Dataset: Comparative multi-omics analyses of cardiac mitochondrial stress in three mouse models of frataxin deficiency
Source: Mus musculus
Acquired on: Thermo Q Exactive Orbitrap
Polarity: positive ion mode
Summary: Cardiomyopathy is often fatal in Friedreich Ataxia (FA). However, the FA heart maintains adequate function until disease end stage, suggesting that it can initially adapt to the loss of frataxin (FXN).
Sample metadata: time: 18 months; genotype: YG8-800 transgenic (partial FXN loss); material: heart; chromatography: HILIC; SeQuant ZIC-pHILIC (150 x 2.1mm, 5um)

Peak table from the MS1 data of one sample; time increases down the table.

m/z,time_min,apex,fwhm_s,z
351.068,13.52,6.6e4,13,-
790.013,13.52,4.6e4,10,-
144.138,13.52,4.0e4,67,-
411.077,13.52,3.4e4,12,-
228.170,13.52,2.7e4,20,-
868.138,13.54,6.7e4,14,1
333.057,13.56,8.2e4,14,-
205.154,13.56,6.2e4,18,-
248.087,13.56,3.4e4,8,-
172.169,13.56,3.4e4,427,-
559.157,13.58,9.4e4,75,-
529.985,13.60,2.8e5,21,1
525.029,13.60,9.6e4,23,-
570.998,13.60,6.8e4,26,-
605.979,13.60,2.8e4,23,-
423.182,13.60,2.5e4,36,-
627.947,13.60,2.5e4,21,-
212.086,13.62,6.7e4,52,-
627.200,13.62,4.3e4,15,-
566.077,13.62,3.8e4,14,-
372.544,13.62,3.6e4,14,-
405.009,13.65,3.8e5,28,1
766.064,13.65,6.6e4,14,-
426.991,13.67,1.8e5,14,-
175.144,13.67,6.4e4,21,-
277.102,13.67,3.2e4,13,-
912.003,13.67,2.6e4,9,-
151.096,13.69,1.6e5,454,-
448.973,13.69,5.0e4,14,-
240.925,13.69,4.9e4,22,-
551.968,13.69,3.9e4,21,-
120.102,13.69,3.0e4,105,-
416.872,13.69,2.8e4,18,-
164.056,13.71,1.0e5,21,-
347.149,13.71,6.5e4,45,-
136.057,13.71,3.6e4,10,-
320.108,13.71,3.2e4,10,-
136.067,13.71,3.1e4,44,-
253.081,13.73,6.3e4,30,-
340.080,13.75,4.1e5,17,1
234.087,13.75,1.6e5,31,1
248.169,13.75,6.9e4,80,-
252.992,13.75,5.9e4,16,-
136.056,13.75,3.4e4,86,-
362.062,13.78,6.7e4,16,-
458.181,13.78,6.5e4,52,-
290.098,13.78,4.7e4,17,-
380.857,13.78,2.9e4,21,-
394.091,13.78,2.7e4,10,-
263.087,13.80,1.3e5,12,-
176.037,13.82,2.5e4,9,-
519.178,13.86,2.8e4,49,-
248.090,13.86,2.8e4,31,-
288.227,13.88,8.4e4,17,-
315.158,13.88,5.7e4,31,-
404.025,13.90,3.1e5,15,1
307.083,13.90,2.1e5,13,2
402.226,13.90,7.8e4,9,1
637.138,13.90,6.0e4,17,1
426.006,13.90,5.0e4,18,-
212.105,13.90,4.5e4,6,-
735.093,13.90,4.5e4,14,-
657.122,13.93,7.7e4,17,1
172.096,13.93,4.0e4,81,-
637.114,13.93,3.9e4,13,-
309.165,13.93,3.8e4,14,-
824.246,13.93,3.4e4,14,-
249.071,13.95,8.0e4,12,-
399.144,13.95,3.7e4,15,-
568.137,13.95,3.6e4,12,-
270.148,13.95,3.0e4,67,-
246.109,13.97,1.2e5,17,-
192.050,13.97,3.5e4,13,-
223.082,13.97,2.6e4,30,-
268.103,14.01,2.5e5,5,-
170.092,14.01,1.1e5,10,-
143.081,14.01,7.4e4,392,-
738.173,14.01,5.6e4,12,-
143.118,14.01,4.5e4,55,-
136.087,14.01,3.1e4,72,-
365.207,14.01,3.0e4,13,-
135.055,14.01,2.9e4,380,-
279.093,14.03,3.1e4,116,-
153.066,14.05,5.5e4,364,-
169.097,14.05,3.4e4,212,-
187.000,14.08,2.0e5,13,-
140.995,14.08,3.2e4,10,-
556.137,14.08,2.6e4,9,-
104.107,14.10,4.5e5,5,-
343.164,14.10,3.6e5,5,-
262.128,14.10,3.5e5,5,-
167.048,14.10,3.3e5,5,-
248.149,14.10,2.8e5,5,-
148.004,14.10,2.7e5,5,-
143.048,14.10,2.0e5,5,-
171.076,14.10,1.9e5,9,-
146.117,14.10,1.8e5,5,-
248.112,14.10,1.2e5,4,-
208.982,14.10,1.2e5,12,-
176.103,14.10,1.1e5,10,-
137.045,14.10,1.0e5,9,-
173.021,14.10,9.8e4,5,-
218.139,14.10,9.7e4,5,-
72.055,14.10,9.7e4,5,-
169.985,14.10,9.3e4,5,-
664.116,14.10,8.8e4,5,-
137.071,14.10,8.1e4,337,-
370.052,14.10,7.8e4,6,-
166.086,14.10,7.7e4,35,-
115.050,14.10,7.4e4,9,-
154.058,14.10,7.4e4,6,-
87.079,14.10,5.7e4,4,-
140.011,14.10,5.7e4,10,-
191.164,14.10,5.6e4,381,-
213.123,14.10,5.3e4,113,-
854.121,14.10,4.4e4,12,-
312.014,14.10,4.3e4,6,-
182.081,14.10,4.0e4,9,-
232.154,14.10,3.8e4,6,-
220.118,14.10,3.7e4,8,-
98.984,14.10,3.0e4,14,-
328.940,14.12,4.1e4,13,-
654.059,14.12,3.0e4,10,-
230.964,14.14,1.0e5,16,-
238.037,14.18,5.1e4,12,-
183.974,14.21,6.0e4,62,-
262.906,14.21,5.9e4,31,-
212.091,14.25,9.8e4,17,-
590.089,14.25,8.3e4,14,1
347.228,14.25,6.5e4,17,-
277.103,14.25,5.4e4,12,-
70.065,14.25,3.8e4,21,-
188.139,14.25,3.3e4,14,-
115.086,14.27,3.2e5,17,1
248.076,14.27,4.7e4,13,-
787.040,14.27,2.6e4,14,-
203.102,14.27,2.5e4,115,-
74.119,14.29,5.4e4,10,-
344.184,14.29,2.9e4,14,-
689.064,14.31,2.5e5,14,1
711.046,14.31,5.2e4,16,-
144.102,14.34,5.7e4,38,-
212.104,14.34,4.3e4,33,-
372.216,14.36,1.4e5,14,1
130.086,14.38,2.5e5,20,1
173.128,14.38,5.3e4,12,-
355.018,14.38,3.8e4,12,-
102.128,14.38,2.6e4,324,-
142.948,14.40,2.0e5,33,-
164.930,14.40,7.5e4,33,-
263.087,14.40,6.5e4,13,-
116.107,14.40,4.5e4,28,-
158.621,14.42,2.5e5,8,-
183.110,14.42,3.5e4,12,-
220.925,14.42,2.9e4,33,-
335.045,14.42,2.9e4,8,-
158.922,14.42,2.8e4,34,-
291.082,14.45,4.6e5,12,1
313.064,14.45,2.9e5,11,1
142.086,14.45,1.3e5,24,-
113.107,14.45,9.4e4,22,-
134.045,14.45,8.4e4,12,-
98.096,14.45,3.9e4,16,-
329.038,14.45,2.5e4,11,-
524.152,14.47,3.2e4,11,-
397.102,14.47,2.8e4,12,-
108.081,14.47,2.7e4,388,-
271.053,14.49,2.8e4,12,-
394.145,14.51,4.0e4,11,-
249.071,14.53,1.6e5,12,-
537.099,14.58,2.7e4,12,-
168.989,14.60,2.6e4,10,-
332.019,14.62,1.2e5,10,-
290.207,14.62,8.0e4,17,-
735.074,14.62,7.5e4,9,-
212.084,14.62,5.4e4,38,-
757.056,14.62,5.3e4,9,-
163.107,14.62,4.7e4,17,-
405.996,14.62,3.7e4,13,-
746.098,14.64,1.3e5,17,1
142.938,14.64,1.1e5,16,-
350.030,14.64,6.8e4,10,-
412.004,14.64,6.7e4,18,-
509.971,14.64,6.0e4,10,-
811.064,14.64,3.8e4,10,-
137.983,14.64,2.9e4,8,-
183.965,14.66,8.5e4,16,-
212.105,14.66,5.7e4,26,-
262.888,14.66,3.7e4,12,-
356.075,14.69,2.8e4,24,-
164.920,14.71,4.4e4,18,-
344.148,14.71,4.1e4,12,-
606.084,14.73,1.1e5,12,1
360.012,14.73,9.6e4,13,-
152.056,14.73,6.3e4,22,-
466.013,14.75,1.8e5,20,1
145.108,14.75,4.6e4,24,-
355.056,14.75,4.2e4,13,-
487.996,14.75,4.0e4,17,-
146.060,14.75,2.8e4,237,-
277.032,14.75,2.6e4,17,-
390.079,14.80,7.6e4,15,-
160.108,14.80,3.8e4,13,-
132.073,14.82,2.5e4,26,-
164.930,14.86,9.0e4,16,-
268.163,14.86,7.6e4,16,-
183.974,14.86,7.6e4,17,-
247.178,14.86,7.3e4,17,-
262.906,14.86,5.1e4,16,-
240.925,14.86,2.9e4,17,-
502.002,14.91,3.3e4,18,-
220.925,14.91,2.6e4,19,-
689.121,14.93,4.3e4,13,-
327.085,14.93,2.9e4,11,-
123.594,14.95,9.9e4,5,-
406.949,15.00,3.3e4,20,-
204.134,15.00,3.2e4,18,-
460.949,15.00,3.1e4,20,-
341.003,15.02,2.5e5,17,1
702.981,15.02,3.7e4,12,-
340.019,15.02,3.4e4,25,-
322.992,15.04,2.3e5,17,1
362.985,15.04,1.7e5,16,1
113.046,15.04,4.2e4,34,-
415.134,15.04,3.9e4,26,-
680.998,15.04,2.9e4,13,-
724.963,15.04,2.5e4,12,-
384.967,15.06,1.5e5,18,-
277.013,15.06,3.6e4,16,-
318.039,15.06,3.0e4,14,-
400.969,15.06,2.5e4,17,-
210.061,15.08,3.0e4,8,-
236.998,15.11,3.5e5,16,1
103.086,15.11,1.6e5,235,-
487.213,15.11,6.2e4,16,-
316.051,15.11,5.8e4,16,-
261.121,15.11,5.2e4,16,-
409.019,15.11,3.6e4,11,-
230.990,15.11,2.5e4,9,-
252.972,15.15,3.1e4,16,-
306.075,15.19,2.1e5,13,1
159.610,15.22,1.1e5,19,-
328.057,15.22,3.5e4,12,-
174.124,15.24,2.0e5,17,1
325.160,15.24,1.5e5,18,1
147.105,15.26,7.3e4,9,-
262.128,15.28,3.2e4,14,-
147.106,15.30,1.1e5,8,-
212.105,15.30,4.0e4,35,-
509.090,15.32,7.9e4,16,-
423.182,15.32,4.6e4,15,-
303.202,15.32,2.9e4,12,-
361.121,15.32,2.5e4,17,-
175.119,15.34,3.6e5,5,-
169.094,15.34,2.9e5,18,1
413.164,15.34,5.2e4,12,-
267.071,15.34,2.9e4,21,-
531.072,15.34,2.8e4,17,-
311.035,15.34,2.6e4,21,-
129.102,15.37,3.0e5,14,1
84.081,15.37,2.7e5,21,1
487.108,15.37,8.0e4,17,-
291.112,15.37,6.6e4,17,-
212.087,15.37,5.5e4,25,-
363.046,15.37,4.2e4,18,-
365.035,15.37,3.2e4,18,-
190.050,15.37,2.7e4,320,-
191.076,15.39,2.3e5,17,1
148.110,15.39,1.8e5,15,1
327.079,15.39,9.9e4,18,-
293.218,15.39,7.6e4,10,-
340.190,15.39,5.8e4,12,-
399.144,15.39,3.6e4,15,-
126.102,15.39,3.5e4,196,-
234.077,15.41,4.2e5,47,1
424.101,15.41,2.6e5,12,1
610.186,15.41,1.5e5,10,1
289.053,15.41,6.0e4,18,-
446.083,15.41,5.6e4,12,-
112.076,15.41,5.2e4,38,-
329.068,15.41,4.1e4,17,-
249.102,15.41,3.4e4,15,-
119.060,15.41,3.2e4,85,-
118.065,15.41,2.9e4,188,-
141.102,15.41,2.7e4,355,-
347.228,15.41,2.6e4,14,-
483.005,15.41,2.6e4,26,-
128.070,15.43,4.3e5,30,1
74.071,15.43,1.6e5,47,-
99.092,15.43,1.3e5,18,-
167.081,15.43,5.1e4,387,-
632.168,15.43,4.4e4,10,-
88.112,15.43,3.7e4,393,-
270.148,15.43,3.7e4,17,-
147.122,15.43,3.5e4,14,-
307.161,15.43,3.0e4,21,-
486.063,15.45,1.9e5,13,1
102.091,15.45,1.6e5,30,-
250.051,15.45,4.5e4,35,-
508.045,15.47,4.5e4,13,-
100.112,15.50,9.9e4,408,-
640.045,15.50,4.1e4,13,-
117.102,15.52,6.1e4,102,-
466.112,15.54,6.7e4,12,-
88.050,15.54,2.9e4,271,-
163.075,15.56,2.9e4,7,-
158.103,15.58,6.9e4,37,-
90.091,15.61,1.4e5,428,-
92.070,15.61,5.1e4,234,-
164.070,15.74,2.9e4,341,-
358.029,15.76,4.2e4,14,-
158.092,15.78,4.3e5,18,1
131.101,15.78,6.1e4,25,-
393.041,15.78,2.9e4,16,-
175.128,15.80,1.9e5,10,-
355.086,15.80,8.9e4,18,-
175.131,15.80,7.5e4,14,-
317.059,15.80,7.3e4,20,-
175.133,15.80,4.1e4,13,-
157.108,15.80,3.4e4,17,-
135.101,15.80,2.6e4,313,-
386.206,15.82,3.5e5,16,1
175.111,15.82,2.9e5,21,-
175.127,15.82,2.7e5,20,-
175.108,15.82,1.1e5,18,-
295.077,15.82,9.3e4,21,-
349.230,15.82,5.3e4,12,-
175.106,15.82,5.0e4,21,-
98.060,15.82,3.0e4,241,-
131.118,15.82,2.8e4,350,-
175.113,15.85,2.3e5,10,-
70.065,15.85,7.7e4,24,-
371.212,15.85,4.2e4,13,-
319.119,15.85,3.2e4,21,-
180.074,15.85,2.8e4,14,-
219.083,15.87,1.8e5,20,-
128.101,15.87,5.5e4,24,-
391.052,15.87,3.0e4,17,-
213.074,15.87,2.5e4,22,-
179.090,15.89,3.9e4,20,-
140.070,15.89,3.4e4,340,-
114.102,15.89,2.7e4,17,-
173.103,15.93,1.7e5,25,-
88.076,15.93,1.4e5,389,-
110.060,15.93,7.2e4,237,-
129.113,15.96,1.4e5,21,-
145.108,15.96,1.2e5,24,-
146.092,15.96,6.0e4,21,-
128.082,15.96,6.0e4,70,-
174.088,15.96,3.6e4,32,-
422.036,15.98,2.8e4,12,-
603.023,16.02,4.6e4,12,-
405.009,16.02,3.9e4,15,-
598.068,16.05,9.6e4,15,1
189.134,16.18,1.9e5,20,1
96.044,16.27,9.7e4,332,-
275.978,16.29,9.0e4,149,-
331.944,16.36,3.4e4,76,-
281.967,16.36,2.8e4,146,-
346.982,16.43,5.1e4,130,-
377.925,16.45,2.6e4,131,-
134.071,16.52,4.8e4,383,-
260.171,16.52,3.1e4,20,-
293.988,16.61,6.4e4,149,-
261.121,16.63,6.2e4,86,-
432.887,16.63,4.2e4,110,-
116.082,16.65,5.6e4,52,-
375.937,16.70,5.1e4,128,-
163.075,16.74,3.7e4,183,-
142.948,16.76,2.3e5,150,-
220.925,16.79,4.5e4,114,-
262.907,16.90,4.6e4,118,-
183.974,16.92,7.2e4,125,-
146.019,17.23,3.5e4,70,-
204.922,17.26,3.7e4,70,-
186.912,17.28,3.8e4,73,-
233.078,17.35,3.6e4,109,-
164.930,17.37,2.3e5,89,-
454.869,17.37,6.6e4,118,-
140.070,17.39,2.8e4,18,-
161.071,17.44,3.0e4,386,-
316.954,17.59,2.7e4,90,-
109.076,17.62,5.5e4,341,-
169.097,17.62,3.0e4,142,-
153.066,17.66,3.9e4,5,-
240.011,17.68,6.7e4,127,-
185.050,17.68,5.1e4,141,-
143.040,17.68,3.8e4,108,-
216.011,17.71,3.1e4,120,-
140.070,17.71,2.8e4,12,-
418.892,17.75,5.3e4,77,-
228.064,17.75,5.0e4,129,-
405.199,17.75,4.9e4,100,-
153.066,17.75,4.0e4,8,-
182.982,17.75,3.1e4,71,-
315.970,17.80,3.6e4,92,-
144.592,17.80,2.5e4,27,-
105.042,17.82,2.6e5,94,-
162.034,17.82,1.2e5,123,-
150.055,17.82,4.7e4,332,-
